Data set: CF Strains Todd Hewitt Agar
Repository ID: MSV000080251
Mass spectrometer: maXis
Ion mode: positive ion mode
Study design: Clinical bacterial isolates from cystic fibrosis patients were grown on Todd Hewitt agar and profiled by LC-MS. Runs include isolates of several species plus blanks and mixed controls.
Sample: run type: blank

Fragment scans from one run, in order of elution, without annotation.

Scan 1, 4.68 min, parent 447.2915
110.0744 14
130.9936 15
151.0077 14
158.0476 13
159.0112 20
193.0312 16
206.9906 14
214.9334 12
214.9946 16
225.9655 13
229.9935 18
232.9606 14
248.9364 14
269.0003 14
314.8908 13
316.9897 18
320.0159 20
328.9717 13
336.9227 13
360.0464 13
377.8117 18
447.2890 100

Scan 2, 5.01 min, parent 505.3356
129.0987 12
131.0000 25
151.0079 10
226.9623 12
247.0712 10
260.8860 11
261.9338 10
295.8604 12
304.9390 11
320.9349 12
321.0560 12
321.9293 10
329.0519 11
333.9345 10
335.2290 13
347.1403 11
349.1469 11
367.0557 13
410.9393 12
413.2556 11
491.5223 10
505.3321 100

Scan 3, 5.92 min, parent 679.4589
102.0904 11
115.0343 7
130.9956 10
150.0562 9
182.9443 7
193.0584 11
211.1407 9
319.8197 7
348.8148 7
375.1072 7
393.0150 9
429.9433 8
441.9466 9
442.0219 7
447.9135 7
451.8728 8
488.5321 10
508.5045 7
561.2545 7
617.4862 7
672.1640 8
679.4569 100

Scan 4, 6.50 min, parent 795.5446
115.0796 9
133.0818 7
163.0637 8
175.0308 9
175.1254 9
269.1283 8
287.1656 7
329.1170 8
331.9758 12
356.9423 10
416.7020 8
522.3077 9
562.9870 7
604.6929 9
645.9927 7
674.9998 8
679.0188 7
685.0306 12
732.0286 10
752.2170 9
765.9258 7
795.5466 100

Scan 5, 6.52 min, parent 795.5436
131.0007 10
151.0056 11
237.1793 10
327.0031 11
345.0247 10
385.0143 9
420.9245 9
425.6648 9
460.9801 9
505.0472 8
515.9210 9
519.9248 7
562.7695 8
579.9179 8
606.9529 7
638.7620 8
640.9998 7
642.7373 9
671.9348 8
697.2959 7
737.0709 8
795.5458 100

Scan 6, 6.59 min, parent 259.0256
100.9929 16
104.0706 13
112.9913 12
115.0410 16
116.9873 13
130.0670 13
131.0005 100
133.0081 13
149.0147 36
158.0677 15
166.9786 33
167.0725 15
172.0841 17
175.0626 15
176.0654 14
183.1168 13
184.9912 12
186.9974 12
187.0164 17
189.0670 12
190.9984 16
223.0512 14

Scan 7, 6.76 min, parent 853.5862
115.0369 7
117.0905 8
126.0518 10
134.0259 7
149.0115 9
151.0080 8
156.0624 9
173.0140 9
175.0324 8
198.7800 8
236.8274 7
327.1866 8
426.9331 7
446.8979 7
454.2019 8
578.5354 7
636.0319 7
648.8046 7
666.9818 7
780.8684 7
849.6263 9
853.5846 100

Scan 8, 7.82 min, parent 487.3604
90.9892 7
107.9409 12
125.0331 7
140.0644 7
164.8981 10
164.9307 9
166.9826 10
175.0278 8
194.1211 9
230.0812 9
251.9600 7
264.8887 11
270.0025 7
303.8911 9
370.9770 7
371.1646 6
393.2685 9
427.3106 8
442.9850 10
469.2799 6
485.3313 9
487.3602 100

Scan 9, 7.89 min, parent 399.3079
118.9216 13
129.0463 6
154.9860 14
185.0018 9
188.9651 12
206.9904 12
261.0104 11
279.1260 8
286.1139 10
337.0064 12
344.2193 8
379.3199 12
387.3336 5
399.3068 100

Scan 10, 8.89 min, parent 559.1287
173.1184 13
193.1447 13
224.0692 9
226.9470 12
226.9859 11
265.1930 11
266.9992 13
292.8757 9
298.0250 9
301.0630 14
356.8590 14
357.1370 9
358.0655 9
373.0974 9
391.2999 10
401.9893 12
430.9761 10
440.9247 10
441.8644 9
464.7219 9
516.7562 11
559.1321 100

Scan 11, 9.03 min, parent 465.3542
154.0840 9
157.0843 7
182.8908 6
184.8775 8
192.9151 5
199.1524 7
200.8561 6
211.0948 5
243.1149 9
268.9644 8
269.0719 6
284.3078 7
292.7085 4
293.7842 5
353.2291 15
354.2383 7
371.1641 6
402.9538 6
438.1234 4
462.8546 5
465.3528 100

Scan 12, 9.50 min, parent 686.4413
111.1136 8
119.1214 8
133.0839 9
137.1321 9
144.0783 9
175.1252 9
184.8941 10
216.0923 8
226.9471 8
244.1704 9
284.8169 8
322.2465 8
362.8476 8
393.2451 9
452.2778 8
487.2911 11
549.3497 11
549.4891 100
549.5893 12
550.4926 12
684.4623 8
686.4441 25

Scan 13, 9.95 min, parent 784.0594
60.0915 27
87.0438 26
117.0911 80
157.1209 42
175.1317 45
200.1218 100
201.1096 25
215.1452 30
215.2364 26
233.1745 57
244.1638 35
255.1280 24
272.1786 23
273.1904 46
331.2318 26
371.7349 27
381.2816 24
389.9002 27
421.2497 24
533.0047 27
778.9785 25
782.5328 37

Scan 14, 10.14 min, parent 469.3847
116.0474 7
128.1109 16
148.9360 8
174.0165 12
175.0355 15
184.8905 25
190.9076 13
200.8702 10
205.0958 12
216.2731 12
242.9600 9
283.0924 9
284.8176 9
286.9856 12
294.8859 8
299.8221 8
305.1118 9
329.1484 10
330.3288 12
433.8771 9
454.2050 8
469.3868 100

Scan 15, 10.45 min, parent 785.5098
87.0443 29
175.0405 14
175.1405 27
177.1191 13
200.1180 23
203.1291 18
204.1308 23
215.1371 13
216.9194 15
226.9464 15
226.9733 15
261.1686 13
284.8172 17
342.7732 13
344.7909 15
614.4326 15
649.4422 13
751.9739 18
756.4779 16
756.9919 13
783.0340 21
785.5062 100

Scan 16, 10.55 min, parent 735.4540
107.9716 12
115.0727 13
164.0071 16
175.0382 12
226.8744 12
264.1831 11
273.2156 12
315.1442 12
321.2790 14
330.9391 12
342.7688 14
362.9220 14
367.8162 14
382.7575 12
392.8377 12
407.2905 14
424.9374 12
518.9803 12
575.5127 11
598.9694 11
678.1144 12
735.4474 100

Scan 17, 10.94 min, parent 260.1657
117.0499 8
130.0639 19
134.0581 8
146.0605 32
147.0683 36
148.0691 8
159.0643 8
161.0461 9
174.0519 20
174.9675 10
175.0638 100
176.0696 26
186.0594 14
187.0549 11
188.0707 29
188.0976 9
190.0822 15
200.1051 9
201.1074 10
202.0897 12
203.0885 9
260.1664 80

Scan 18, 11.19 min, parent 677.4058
50.9367 16
162.0533 25
176.0627 15
210.1824 18
216.9236 26
246.9760 14
269.9948 14
291.0842 18
298.0305 15
304.9823 14
320.8575 14
439.1421 15
468.9806 17
476.9701 14
531.8886 16
590.9581 16
607.4001 17
617.5099 14
619.0027 15
665.5616 16
675.4271 18
677.4127 100

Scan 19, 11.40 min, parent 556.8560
158.9621 39
206.9039 32
208.9588 43
218.9219 66
226.9489 100
228.9532 43
235.9024 33
248.9474 32
256.9652 33
261.1888 36
304.9711 31
354.0343 41
423.9691 35
479.2378 37
483.3548 36
522.5347 33
528.3264 39
537.3906 33
553.8686 33
554.3371 32
554.3734 37
554.8586 37

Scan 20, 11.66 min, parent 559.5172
80.9491 10
95.0867 9
96.9235 10
140.0669 10
158.9651 21
163.0502 7
184.8860 8
196.8981 7
216.9246 14
226.9515 12
227.9545 9
263.9225 8
289.0645 7
301.1736 9
310.9564 8
377.2022 10
457.2763 7
483.0440 10
503.1235 9
516.3184 10
516.4630 8
559.5185 100

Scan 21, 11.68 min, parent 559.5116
90.9790 14
107.9669 17
140.9729 12
158.9687 14
191.0272 12
216.9187 29
217.0764 13
218.9211 14
226.9475 14
309.1440 15
314.9698 13
353.1967 14
356.9876 11
358.1567 13
362.7991 11
379.8521 12
483.4286 14
513.0216 13
515.3145 19
536.8728 15
557.4287 19
559.5123 100

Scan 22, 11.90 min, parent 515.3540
90.9786 17
165.0124 16
175.0324 10
176.0643 30
177.0679 13
211.0972 10
215.1777 15
216.9232 12
226.9502 23
257.2593 10
277.1859 10
302.2945 11
313.1954 11
379.0172 10
381.0130 11
415.8033 10
469.3162 11
470.3142 12
513.3660 11
513.4041 11
513.4515 9
515.3520 100

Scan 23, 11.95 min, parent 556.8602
44.9626 49
90.9762 61
134.0160 51
158.9655 65
162.0786 52
184.8851 49
216.9214 77
218.0096 50
218.9205 85
221.8184 50
226.9526 100
227.9522 59
230.0441 54
243.0244 48
284.0021 56
289.8951 57
321.1397 58
415.0010 56
553.6551 53
553.8469 49
554.3411 52
554.3972 52

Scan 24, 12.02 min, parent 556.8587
80.9464 34
90.9754 42
109.8848 37
134.9987 40
158.9645 94
159.9755 42
175.0311 71
186.9079 43
200.9607 39
216.9260 60
218.9155 67
226.9522 100
230.0421 36
232.8972 34
260.0066 34
275.1224 35
322.1358 41
354.0669 36
486.9927 44
515.3085 48
524.3124 37
537.3610 46

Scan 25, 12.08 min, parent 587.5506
121.9063 9
148.9365 8
158.9665 11
162.0528 18
163.1064 10
176.0668 9
184.8877 14
200.9553 10
206.8999 9
216.9221 20
226.9502 19
228.0149 8
284.8221 9
286.9868 9
294.9417 8
344.7668 10
384.8472 10
433.7753 9
519.2808 11
543.3325 9
584.3795 9
587.5509 100

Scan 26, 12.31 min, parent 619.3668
90.9720 11
132.9873 12
158.9577 15
194.9859 11
205.0815 11
216.9223 19
220.9345 11
226.9465 14
298.0313 13
345.9586 11
371.9496 12
376.2482 11
397.9017 14
417.8213 15
423.7709 14
482.3177 12
490.2963 12
552.2774 13
616.5908 14
617.4130 14
617.5816 14
619.3655 100

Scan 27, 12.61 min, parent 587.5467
130.1550 10
135.0051 12
158.9684 9
160.9645 10
162.0493 11
163.0063 9
181.9479 9
216.9239 19
216.9572 10
226.9527 19
252.8769 10
255.1783 12
372.1558 9
377.0113 9
382.0769 9
459.3246 15
475.3264 9
519.2607 9
542.8842 9
565.3918 10
585.1737 11
587.5428 100

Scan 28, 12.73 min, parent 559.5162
90.9764 25
135.0216 20
156.9524 14
158.9670 24
162.0513 23
216.9233 38
226.8719 12
226.9547 14
230.0147 13
242.8454 10
252.9641 15
298.0178 11
300.0770 14
302.9835 12
358.0952 10
399.2355 10
422.0868 11
491.3315 12
515.3182 32
516.3264 17
536.3423 13
559.5162 100

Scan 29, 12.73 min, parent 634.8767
90.9872 15
158.9664 17
159.9678 9
162.0487 10
174.9408 8
200.9491 9
204.9137 8
225.8848 8
226.9505 100
238.8994 9
258.9783 8
294.9345 8
300.0942 8
310.3251 9
355.3693 9
362.8584 9
364.9213 8
382.8205 8
393.3272 8
430.9340 8
631.4145 8
632.4068 9

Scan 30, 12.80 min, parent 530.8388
90.9764 16
135.0037 12
154.9635 10
155.1814 12
158.9628 26
160.9621 9
162.0485 9
190.9045 9
226.8744 10
226.9488 100
266.1026 10
270.9793 12
310.8220 10
312.9355 9
352.8884 11
397.1204 10
465.3550 12
471.3263 10
491.0046 11
493.1610 10
528.9822 10
529.3145 15
